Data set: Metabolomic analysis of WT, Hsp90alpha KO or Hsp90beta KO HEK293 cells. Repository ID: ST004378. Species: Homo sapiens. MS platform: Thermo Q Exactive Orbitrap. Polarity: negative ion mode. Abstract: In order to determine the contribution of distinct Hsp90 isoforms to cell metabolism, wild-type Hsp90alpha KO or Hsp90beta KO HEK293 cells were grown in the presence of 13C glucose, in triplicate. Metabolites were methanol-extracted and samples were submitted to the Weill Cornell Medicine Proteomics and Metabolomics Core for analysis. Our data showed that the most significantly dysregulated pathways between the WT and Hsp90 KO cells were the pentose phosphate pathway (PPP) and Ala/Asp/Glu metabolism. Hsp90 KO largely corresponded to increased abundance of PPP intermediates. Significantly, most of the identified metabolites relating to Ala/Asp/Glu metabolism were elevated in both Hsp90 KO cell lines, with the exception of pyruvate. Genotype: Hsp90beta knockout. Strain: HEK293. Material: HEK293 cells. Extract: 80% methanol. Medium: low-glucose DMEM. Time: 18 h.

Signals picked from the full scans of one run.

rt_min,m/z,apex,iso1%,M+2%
8.10,412.006,3.9e4,-,-
8.10,165.041,3.8e4,-,-
8.10,360.065,3.4e4,-,-
8.10,502.076,3.1e4,-,-
8.10,126.936,3.0e4,-,-
8.10,210.043,2.9e4,-,-
8.12,187.038,2.2e5,-,-
8.12,338.071,2.0e5,-,-
8.12,311.110,1.9e5,21,-
8.12,154.071,9.9e4,-,-
8.12,115.053,9.7e4,-,-
8.12,170.046,5.3e4,-,-
8.12,230.035,4.9e4,-,-
8.12,204.000,4.1e4,-,-
8.12,234.020,3.7e4,-,-
8.12,287.065,3.6e4,-,-
8.12,219.007,3.1e4,-,-
8.14,217.083,2.5e5,-,-
8.14,219.977,7.8e4,-,-
8.14,189.035,7.2e4,-,-
8.14,251.101,5.0e4,-,-
8.14,327.087,4.8e4,-,-
8.14,192.055,4.7e4,-,-
8.14,118.069,3.6e4,-,-
8.16,156.078,3.2e5,-,-
8.16,211.082,2.7e5,-,-
8.16,156.912,1.1e5,-,-
8.16,216.099,9.1e4,-,-
8.16,220.093,3.9e4,-,-
8.16,128.933,2.7e4,-,-
8.18,146.966,2.5e5,-,-
8.18,292.041,2.1e5,-,-
8.18,152.002,9.0e4,-,-
8.18,407.092,5.8e4,-,-
8.18,267.997,5.0e4,-,-
8.18,155.075,4.1e4,-,-
8.18,374.044,4.1e4,-,-
8.18,196.073,3.5e4,-,-
8.18,140.024,2.5e4,-,-
8.20,325.089,1.5e5,23,-
8.20,232.020,1.0e5,-,-
8.20,240.049,6.1e4,-,-
8.20,261.980,5.5e4,-,-
8.20,288.999,5.4e4,-,-
8.20,423.069,5.1e4,-,-
8.20,273.021,4.8e4,-,-
8.20,119.039,4.8e4,-,-
8.20,165.067,4.1e4,-,-
8.20,222.077,4.0e4,-,-
8.20,147.066,4.0e4,-,-
8.20,265.080,3.8e4,-,-
8.20,295.016,3.5e4,-,-
8.20,383.045,3.4e4,-,-
8.20,206.057,3.1e4,-,-
8.20,145.014,2.6e4,-,-
8.22,280.104,2.8e5,12,-
8.22,187.991,1.6e5,-,-
8.22,337.018,1.4e5,-,-
8.22,437.049,1.2e5,-,-
8.22,341.066,6.9e4,-,-
8.22,285.120,6.3e4,-,-
8.22,443.066,4.7e4,-,-
8.22,246.002,4.0e4,-,-
8.22,211.134,3.6e4,-,-
8.22,316.035,3.3e4,-,-
8.22,214.022,2.6e4,-,-
8.24,342.043,7.5e4,-,-
8.24,362.066,4.7e4,-,-
8.24,247.093,4.5e4,-,-
8.24,657.099,4.3e4,-,-
8.24,144.752,3.4e4,-,-
8.24,167.035,3.1e4,-,-
8.26,490.093,1.4e5,31,24
8.26,581.112,1.2e5,-,-
8.26,301.042,1.1e5,-,-
8.26,176.056,8.0e4,-,-
8.26,331.001,7.5e4,-,-
8.26,399.019,5.2e4,-,-
8.26,315.024,4.9e4,-,-
8.26,509.045,4.7e4,-,-
8.26,122.033,4.2e4,-,-
8.26,339.015,4.1e4,-,-
8.26,82.030,3.8e4,-,-
8.26,732.141,3.5e4,-,-
8.26,641.122,3.4e4,-,-
8.26,90.011,3.3e4,-,-
8.26,150.020,3.0e4,-,-
8.28,117.019,3.1e5,-,-
8.28,575.094,1.8e5,26,-
8.28,506.070,1.7e5,-,-
8.28,295.034,1.5e5,-,-
8.28,364.037,1.2e5,-,-
8.28,446.058,8.2e4,-,-
8.28,237.091,8.2e4,-,-
8.28,339.123,8.1e4,-,-
8.28,358.020,7.9e4,-,-
8.28,710.147,5.1e4,-,-
8.28,166.009,4.8e4,-,-
8.28,295.025,4.6e4,-,-
8.28,84.991,3.7e4,-,-
8.28,302.051,3.4e4,-,-
8.28,169.051,3.2e4,-,-
8.28,390.174,3.2e4,-,-
8.28,353.052,3.0e4,-,-
8.30,339.068,3.4e5,25,-
8.30,408.090,3.1e5,33,14
8.30,129.032,2.8e5,-,-
8.30,559.117,1.3e5,43,-
8.30,164.012,9.8e4,-,-
8.30,226.003,9.2e4,-,-
8.30,271.049,5.7e4,-,-
8.30,488.043,5.2e4,-,-
8.30,588.075,4.4e4,-,-
8.30,515.061,3.6e4,-,-
8.30,189.031,3.4e4,-,-
8.30,280.056,2.6e4,-,-
8.32,361.063,2.8e5,-,-
8.32,128.042,1.7e5,-,-
8.32,226.012,1.4e5,-,-
8.32,247.994,1.2e5,-,-
8.32,128.073,1.1e5,-,-
8.32,128.045,8.2e4,-,-
8.32,726.125,5.7e4,-,-
8.32,199.683,5.6e4,-,-
8.32,130.014,4.4e4,-,-
8.32,210.026,4.3e4,-,-
8.32,199.134,3.6e4,-,-
8.32,178.015,3.3e4,-,-
8.34,150.017,2.9e5,-,-
8.34,368.027,1.5e5,-,-
8.34,421.072,1.2e5,38,-
8.34,208.029,6.3e4,-,-
8.34,512.087,5.7e4,-,-
8.34,356.049,5.5e4,-,-
8.34,280.069,4.4e4,-,-
8.34,149.994,4.2e4,-,-
8.34,284.145,3.6e4,-,-
8.34,188.056,2.8e4,-,-
8.36,270.047,3.4e5,-,-
8.36,139.051,1.1e5,-,-
8.36,442.078,8.1e4,-,-
8.36,128.019,6.9e4,-,-
8.36,158.910,3.6e4,-,-
8.36,213.150,3.1e4,-,-
8.36,497.057,2.8e4,-,-
8.38,227.961,1.9e5,-,-
8.38,448.095,1.3e5,-,-
8.38,352.050,9.8e4,-,-
8.38,426.101,7.0e4,-,-
8.38,275.088,4.7e4,-,-
8.38,128.075,4.2e4,-,-
8.38,113.162,3.6e4,-,-
8.38,292.029,3.4e4,-,-
8.38,166.994,3.2e4,-,-
8.38,524.080,3.2e4,-,-
8.38,124.052,3.0e4,-,-
8.38,599.122,3.0e4,-,-
8.38,331.058,2.9e4,-,-
8.41,155.010,2.1e5,16,-
8.41,134.895,1.1e5,-,-
8.41,146.040,8.0e4,-,-
8.41,357.079,6.0e4,-,-
8.41,139.999,4.4e4,-,-
8.41,168.067,3.5e4,-,-
8.41,234.158,3.4e4,-,-
8.41,195.044,3.2e4,-,-
8.41,141.067,3.0e4,-,-
8.41,162.982,2.8e4,-,-
8.41,450.030,2.7e4,-,-
8.43,122.025,1.2e5,-,-
8.43,373.056,6.1e4,-,-
8.43,379.073,5.7e4,-,-
8.43,313.044,4.4e4,-,-
8.43,266.005,4.0e4,-,-
8.43,131.010,3.7e4,-,-
8.43,138.056,3.0e4,-,-
8.43,133.041,3.0e4,-,-
8.43,455.059,2.8e4,-,-
8.43,178.051,2.8e4,-,-
8.45,196.023,4.4e4,-,-
8.45,314.023,3.4e4,-,-
8.47,212.018,4.4e4,-,-
8.47,440.165,3.6e4,-,-
8.47,186.997,3.4e4,-,-
8.49,289.141,2.3e5,16,-
8.49,371.143,5.8e4,-,-
8.49,119.030,4.4e4,-,-
8.49,246.057,3.0e4,-,-
8.49,135.945,2.9e4,-,-
8.49,343.983,2.6e4,-,-
8.51,122.025,1.2e5,-,-
8.51,143.991,5.2e4,-,-
8.51,338.109,4.7e4,-,-
8.51,187.109,4.4e4,-,-
8.51,154.034,2.7e4,-,-
8.51,281.248,2.6e4,-,-
8.53,180.034,2.1e5,-,-
8.53,206.103,8.1e4,-,-
8.53,223.093,4.9e4,-,-
8.53,253.050,3.4e4,-,-
8.53,265.030,3.1e4,-,-
8.53,246.981,2.8e4,-,-
8.53,140.024,2.5e4,-,-
8.55,196.075,1.3e5,-,-
8.55,302.122,1.3e5,-,-
8.55,307.151,7.5e4,-,-
8.55,198.071,4.6e4,-,-
8.55,305.023,4.2e4,-,-
8.55,218.140,4.0e4,-,-
8.55,135.031,2.6e4,-,-
8.55,183.027,2.6e4,-,-
8.57,308.099,3.2e5,15,-
8.57,245.043,5.0e4,-,-
8.57,492.196,3.8e4,-,-
8.57,362.131,2.8e4,-,-
8.59,141.092,3.3e4,-,-
8.61,341.172,2.4e5,19,-
8.61,423.175,7.5e4,-,-
8.61,204.124,5.7e4,-,-
8.61,413.094,4.4e4,-,-
8.61,399.130,3.2e4,-,-
8.61,219.099,2.5e4,-,-
8.63,343.187,2.3e5,16,-
8.63,281.108,1.2e5,-,-
8.63,263.097,1.2e5,-,-
8.63,314.119,1.0e5,-,-
8.63,185.057,6.8e4,-,-
8.63,325.177,6.0e4,-,-
8.63,412.209,5.6e4,-,-
8.63,180.087,5.1e4,-,-
8.63,407.077,4.3e4,-,-
8.63,208.119,3.7e4,-,-
8.63,425.191,2.9e4,-,-
8.65,331.091,2.1e5,15,-
8.65,464.240,1.2e5,-,-
8.65,180.058,1.0e5,-,-
8.65,319.143,8.8e4,-,-
8.65,223.050,6.8e4,-,-
8.65,130.061,6.6e4,-,-
8.65,346.162,4.2e4,-,-
8.65,184.073,3.1e4,-,-
8.65,149.046,2.9e4,-,-
8.65,225.055,2.7e4,-,-
8.65,138.056,2.7e4,-,-
8.67,240.022,7.5e4,-,-
8.67,300.025,5.8e4,-,-
8.67,399.096,5.2e4,-,-
8.67,430.219,4.2e4,-,-
8.67,248.072,4.1e4,-,-
8.67,544.227,3.7e4,-,-
8.67,261.059,3.4e4,-,-
8.67,391.100,3.1e4,-,-
8.67,88.988,3.0e4,-,-
8.69,338.056,2.9e5,15,-
8.69,221.053,2.2e5,-,-
8.69,265.044,1.5e5,-,-
8.69,242.052,1.2e5,-,-
8.69,202.048,7.8e4,-,-
8.69,344.060,5.1e4,-,-
8.69,366.150,4.6e4,-,-
8.69,391.155,4.4e4,-,-
8.69,167.066,4.1e4,-,-
8.69,356.120,3.8e4,-,-
8.69,564.186,3.8e4,-,-
8.69,324.075,3.6e4,-,-
8.69,276.054,3.5e4,-,-
8.69,586.181,3.5e4,-,-
8.69,314.011,3.1e4,-,-
8.69,530.162,2.7e4,-,-
8.72,185.076,1.6e5,-,-
8.72,360.130,1.3e5,-,-
8.72,405.104,1.3e5,19,-
8.72,163.040,1.1e5,-,-
8.72,443.131,9.5e4,25,-
8.72,361.142,6.0e4,-,-
8.72,278.035,4.8e4,-,-
8.72,216.043,3.9e4,-,-
8.72,541.111,3.9e4,-,-
8.72,162.056,3.5e4,-,-
8.72,234.976,3.4e4,-,-
8.72,580.163,3.3e4,-,-
8.72,70.030,3.3e4,-,-
8.72,146.036,3.1e4,-,-
8.72,465.112,3.1e4,-,-
8.72,546.140,3.1e4,-,-
8.72,188.056,2.8e4,-,-
8.72,183.041,2.6e4,-,-
8.74,322.078,2.8e5,-,-
8.74,238.025,2.6e5,13,-
8.74,344.073,1.9e5,15,-
8.74,332.129,1.4e5,-,-
8.74,181.063,8.7e4,-,-
8.74,284.052,7.9e4,-,-
8.74,278.043,7.7e4,-,-
8.74,459.109,6.5e4,-,-
8.74,248.054,5.1e4,-,-
8.74,84.045,4.7e4,-,-
8.74,552.157,3.7e4,-,-
8.74,256.094,3.5e4,-,-
8.74,113.061,3.4e4,-,-
8.74,225.062,3.3e4,-,-
8.74,441.081,3.2e4,-,-
8.74,120.829,2.8e4,-,-
8.76,203.067,2.5e5,-,-
8.76,144.030,1.7e5,-,-
8.76,171.078,8.9e4,-,-
8.76,104.035,8.2e4,-,-
8.76,425.088,7.5e4,-,-
8.76,409.110,7.0e4,-,-
8.76,491.113,4.2e4,-,-
8.78,293.099,1.9e5,-,-
8.78,149.056,1.1e5,-,-
8.78,431.105,9.5e4,-,-
8.78,147.043,7.1e4,-,-
8.78,220.996,6.0e4,-,-
8.78,266.005,5.7e4,-,-
8.78,124.991,4.6e4,-,-
8.78,391.067,4.5e4,-,-
8.78,407.060,3.7e4,-,-
8.78,141.012,3.3e4,-,-
8.78,123.028,2.7e4,-,-
8.78,357.134,2.7e4,-,-
8.80,204.004,3.1e5,-,-
8.80,304.035,2.1e5,-,-
8.80,420.059,1.3e5,-,-
8.80,206.001,1.1e5,-,-
8.80,168.027,8.9e4,-,-
8.80,370.060,6.8e4,-,-
8.80,392.168,6.7e4,-,-
8.80,323.080,5.9e4,-,-
8.80,507.091,4.8e4,-,-
8.80,375.089,3.3e4,-,-
8.80,209.041,3.0e4,-,-
8.82,288.058,1.3e5,-,-
8.82,310.052,1.0e5,-,-
8.82,386.038,9.3e4,-,-
8.82,250.031,6.0e4,-,-
8.82,320.028,4.6e4,-,-
8.82,244.023,4.5e4,-,-
8.82,119.039,4.4e4,-,-
8.82,245.971,3.1e4,-,-
8.82,366.054,3.1e4,-,-
8.82,468.041,2.9e4,-,-
8.82,239.067,2.8e4,-,-
8.82,194.021,2.7e4,-,-
8.82,292.042,2.7e4,-,-
8.84,218.006,1.5e5,20,-
8.84,146.025,1.5e5,-,-
8.84,132.067,3.2e4,-,-
8.84,426.076,2.7e4,-,-
8.84,442.039,2.7e4,-,-
8.86,304.090,3.3e4,-,-
8.86,126.936,2.9e4,-,-
8.88,404.081,7.2e4,-,-
8.88,418.183,5.1e4,-,-
8.88,119.039,4.4e4,-,-
8.88,141.023,3.6e4,-,-
8.88,640.285,3.4e4,-,-
8.90,236.992,5.1e4,-,-
8.90,208.036,3.2e4,-,-
8.90,360.017,3.1e4,-,-
8.90,269.013,2.8e4,-,-
8.90,153.056,2.8e4,-,-
8.90,284.990,2.8e4,-,-
8.93,187.010,1.0e5,-,-
8.93,189.041,7.6e4,-,-
8.93,374.992,6.5e4,-,-
8.93,194.988,2.7e4,-,-
8.93,215.067,2.5e4,-,-
8.95,132.982,7.1e4,-,-
8.97,174.992,2.6e5,-,-
8.97,359.015,1.5e5,-,-
8.97,346.044,2.9e4,-,-
8.97,425.040,2.8e4,-,-
8.99,168.078,9.1e4,-,-
8.99,114.031,7.0e4,-,-
8.99,214.996,6.7e4,-,-
8.99,233.078,6.1e4,-,-
8.99,256.996,6.0e4,-,-
8.99,328.125,4.3e4,-,-
8.99,299.048,3.5e4,-,-
8.99,193.013,3.3e4,-,-
8.99,523.021,3.1e4,-,-
9.01,239.040,2.2e5,-,-
9.01,127.001,2.2e5,-,-
9.01,186.114,1.4e5,-,-
9.01,176.981,1.1e5,-,-
9.01,343.037,5.4e4,-,-
9.01,253.093,5.1e4,-,-
9.01,201.088,4.2e4,-,-
9.01,397.029,3.7e4,-,-
9.01,334.145,3.3e4,-,-
9.01,252.085,3.1e4,-,-
9.01,97.004,3.0e4,-,-
9.01,254.959,2.8e4,-,-
9.01,216.992,2.6e4,-,-
9.03,315.026,3.9e4,-,-
9.03,279.099,3.2e4,-,-
9.03,296.998,2.9e4,-,-
9.03,312.094,2.8e4,-,-
